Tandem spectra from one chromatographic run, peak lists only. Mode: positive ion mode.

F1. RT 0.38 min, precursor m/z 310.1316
<x>96.924 112.896 114.892 116.889 136.941 137.946 138.936 170.855 210.870 211.873 212.870 227.993 228.809 228.994 234.917 236.889 249.963 252.857</x>
<rel_int>10 100 93 8 25 5 8 8 4 3 33 3 9 2 6 2 5 10</rel_int>

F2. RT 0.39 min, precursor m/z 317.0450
<x>136.940 218.943 234.917</x>
<rel_int>100 37 17</rel_int>

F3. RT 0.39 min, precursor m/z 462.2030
<x>112.896 114.895 116.891 136.937 138.937 166.952 178.951 184.073 200.066 208.011 210.874 248.779 252.860 262.929 266.047 267.041 270.828 278.897 281.985 282.009 284.971 292.870 294.875 296.872 297.876 306.062 320.715 320.885 322.716 344.171 359.025 363.943 363.960 364.109 380.077 462.203</x>
<rel_int>43 24 18 5 8 6 4 4 13 4 4 10 5 7 12 7 4 8 10 10 12 8 4 26 4 3 3 11 53 22 3 9 14 12 12 100</rel_int>

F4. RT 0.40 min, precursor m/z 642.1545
<x>112.895 114.891 136.938 138.937 218.942 234.916 268.828 278.901 282.015 292.875 294.875 297.875 300.943 308.850 316.920 318.921 332.894 334.892 347.942 394.912 445.985 450.817 458.882 461.979 462.172 474.853 480.938 508.769 540.714 542.893 543.879 543.938 544.719 548.788 582.253 642.153</x>
<rel_int>36 20 49 15 20 34 14 16 10 65 34 11 29 11 25 22 18 17 19 14 17 13 10 16 13 16 11 14 10 10 12 11 27 10 10 100</rel_int>

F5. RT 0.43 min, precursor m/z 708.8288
<x>136.940 218.942 234.917 316.920 332.895 414.898 430.871 512.875 528.848 610.852 626.826 708.829</x>
<rel_int>22 18 67 60 65 44 8 84 14 100 2 45</rel_int>

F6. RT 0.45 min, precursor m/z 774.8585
<x>136.940 218.943 234.917 300.946 316.920 332.894 382.950 398.923 414.898 480.927 496.900 512.874 578.903 594.878 610.851 676.880 692.856 774.856</x>
<rel_int>15 25 24 24 90 20 2 25 23 30 66 15 50 66 9 37 2 100</rel_int>

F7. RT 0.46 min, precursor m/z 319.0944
<x>94.930 136.940 138.938 160.900 176.873 176.932 218.942 220.941 234.918 236.915 274.911 319.094</x>
<rel_int>4 35 64 2 1 2 11 27 3 17 5 100</rel_int>

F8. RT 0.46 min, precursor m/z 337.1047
<x>94.930 96.932 112.895 114.894 136.940 136.972 138.938 140.937 172.906 176.874 178.874 180.965 220.884 236.914 238.893 238.914 250.867 255.073 276.891 277.219 279.198 283.206 292.881 319.243 337.104</x>
<rel_int>1 1 1 1 5 2 14 4 4 1 2 1 1 10 1 7 2 1 1 1 1 1 1 1 100</rel_int>

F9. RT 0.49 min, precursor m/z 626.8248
<x>136.939 160.898 176.874 218.936 234.917 308.847 318.918 331.102 332.894 376.854 425.142 430.865 430.888 470.958 528.848 528.872 529.125 582.935</x>
<rel_int>34 10 35 15 77 18 6 6 100 13 28 7 35 22 65 23 23 25</rel_int>

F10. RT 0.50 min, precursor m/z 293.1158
<x>67.059 81.071 91.052 96.926 101.059 112.895 115.081 119.093 121.105 128.952 136.940 145.101 149.023 151.111 159.115 172.905 177.125 191.139 194.912 209.119 211.072 232.963 233.066 233.116 237.112 244.153 257.186 275.202 293.112</x>
<rel_int>2 2 4 3 3 100 2 2 3 9 16 3 2 2 8 7 2 2 2 5 6 5 4 4 14 3 7 6 45</rel_int>

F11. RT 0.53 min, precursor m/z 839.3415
<x>425.135 453.167 839.340</x>
<rel_int>29 100 10</rel_int>

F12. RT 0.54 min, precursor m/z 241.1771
<x>93.070 98.975 121.104 123.078 127.072 135.043 135.081 135.122 139.038 140.001 149.092 152.047 153.055 158.012 158.994 159.033 163.074 163.148 180.977 181.085 181.125 198.986 199.129 209.059 209.152 223.096 223.170 224.175 225.139 241.178</x>
<rel_int>2 29 3 3 2 5 2 2 4 20 4 7 9 4 7 3 8 4 26 100 5 5 3 3 2 19 8 2 2 30</rel_int>

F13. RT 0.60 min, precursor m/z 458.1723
<x>88.112 107.084 119.085 133.082 135.079 441.209 441.322 458.177</x>
<rel_int>2 3 35 2 2 80 4 100</rel_int>

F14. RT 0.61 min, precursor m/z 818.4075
<x>105.070 119.086 135.079 281.137 295.120 387.180 397.204 404.205 415.213 432.237 453.164 818.414</x>
<rel_int>4 15 5 9 3 26 3 10 100 56 3 26</rel_int>

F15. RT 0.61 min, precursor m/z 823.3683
<x>409.163 437.195 453.168 823.371</x>
<rel_int>14 100 6 21</rel_int>

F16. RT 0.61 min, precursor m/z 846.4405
<x>119.086 135.080 281.139 415.213 432.239 846.446</x>
<rel_int>13 3 7 100 48 20</rel_int>

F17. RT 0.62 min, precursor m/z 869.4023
<x>453.168 454.172 455.170</x>
<rel_int>40 61 100</rel_int>

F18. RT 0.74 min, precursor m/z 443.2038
<x>91.055 117.072 119.086 147.119 149.096 278.954 360.961 407.295 425.343 426.307 437.199 443.207</x>
<rel_int>2 3 100 4 4 3 4 2 3 2 3 88</rel_int>

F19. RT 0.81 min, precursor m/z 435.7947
<x>69.037 108.090 119.087 120.088 121.091 135.081 285.141 322.148 418.219 419.220</x>
<rel_int>11 14 40 41 29 10 30 32 82 100</rel_int>

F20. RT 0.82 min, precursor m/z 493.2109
<x>175.015 231.077 275.072 321.027 331.131 339.038 364.171 369.193 377.092 387.194 395.100 433.154 448.206 451.165 475.377 493.214</x>
<rel_int>3 3 4 3 24 5 3 2 12 16 30 23 3 100 3 92</rel_int>

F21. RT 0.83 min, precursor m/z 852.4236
<x>437.193 438.197</x>
<rel_int>99 100</rel_int>

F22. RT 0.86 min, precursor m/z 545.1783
<x>88.112 425.151 489.121 545.184</x>
<rel_int>3 5 100 71</rel_int>

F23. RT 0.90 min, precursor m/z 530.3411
<x>74.096 88.112 409.175 410.180 473.146 474.150 530.348</x>
<rel_int>4 13 4 22 21 100 76</rel_int>

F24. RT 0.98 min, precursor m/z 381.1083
<x>102.127 103.131 157.101 172.945 185.095 195.117 216.952 239.130 257.143 260.956 265.132 278.964 298.953 321.134 339.151 339.241 343.221 349.238 363.243 363.283 363.319 364.311 381.110</x>
<rel_int>2 1 1 1 1 1 1 3 1 2 2 1 2 11 3 1 1 1 2 1 1 1 100</rel_int>

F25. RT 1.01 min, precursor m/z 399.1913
<x>57.073 83.050 119.085 120.088 129.070 133.064 135.080 157.100 175.014 175.058 199.074 220.123 227.047 235.146 256.963 257.059 283.111 287.067 299.163 321.206 338.967 339.175 343.101 343.130 356.986 399.193</x>
<rel_int>3 7 43 3 2 2 4 3 4 3 3 3 17 5 8 3 8 25 4 2 21 3 2 100 2 81</rel_int>

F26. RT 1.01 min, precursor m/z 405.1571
<x>59.061 67.053 83.049 91.055 105.070 107.086 119.025 119.085 129.070 133.064 147.079 157.100 159.116 175.014 187.110 227.047 231.080 233.116 291.232 293.033 337.179 345.231 349.095 369.290 387.328 388.196</x>
<rel_int>2 3 5 3 5 2 2 5 3 33 5 9 9 23 20 3 6 7 5 27 41 5 100 5 14 6</rel_int>

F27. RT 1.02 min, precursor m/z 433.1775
<x>69.035 107.087 119.085 120.089 129.052 133.064 135.080 136.084 147.064 281.138 282.142 295.117 296.122 351.100 391.162 392.166 398.211 414.885 415.324 415.359 416.216 433.178</x>
<rel_int>2 3 85 25 3 2 16 10 2 5 5 3 2 3 2 10 2 2 2 6 100 47</rel_int>

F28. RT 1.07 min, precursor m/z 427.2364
<x>59.063 88.114 111.082 119.085 131.089 255.214 262.981 273.059 329.114 344.987 367.200 367.235 391.321 409.324 427.233</x>
<rel_int>31 3 1 13 1 4 6 3 10 11 4 1 4 14 100</rel_int>

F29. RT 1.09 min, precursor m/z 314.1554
<x>65.042 91.055 92.058 121.026 122.034 149.023 150.027 205.086 206.089 240.078 264.202 279.233 297.243</x>
<rel_int>3 97 50 4 2 100 70 11 22 5 3 10 6</rel_int>

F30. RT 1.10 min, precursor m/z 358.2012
<x>59.065 91.056 91.064 97.101 98.978 133.099 135.121 149.021 165.130 167.085 173.134 189.163 193.120 204.145 205.086 221.116 229.044 247.050 256.963 274.975 281.212 281.247 284.234 291.241 298.950 305.244 309.206 309.242 309.254 313.145 341.093 341.226 341.239 341.267 341.311 358.200</x>
<rel_int>4 12 3 4 16 4 3 31 4 5 7 3 3 4 13 4 3 6 100 24 6 11 6 3 3 5 5 12 3 47 62 4 7 7 5 97</rel_int>

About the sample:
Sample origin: Homo sapiens
Preparation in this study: Serum lipid extraction.
Run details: clinical group: secondary progressive multiple sclerosis; material: serum; method: LC-QTOF positive mode
Study: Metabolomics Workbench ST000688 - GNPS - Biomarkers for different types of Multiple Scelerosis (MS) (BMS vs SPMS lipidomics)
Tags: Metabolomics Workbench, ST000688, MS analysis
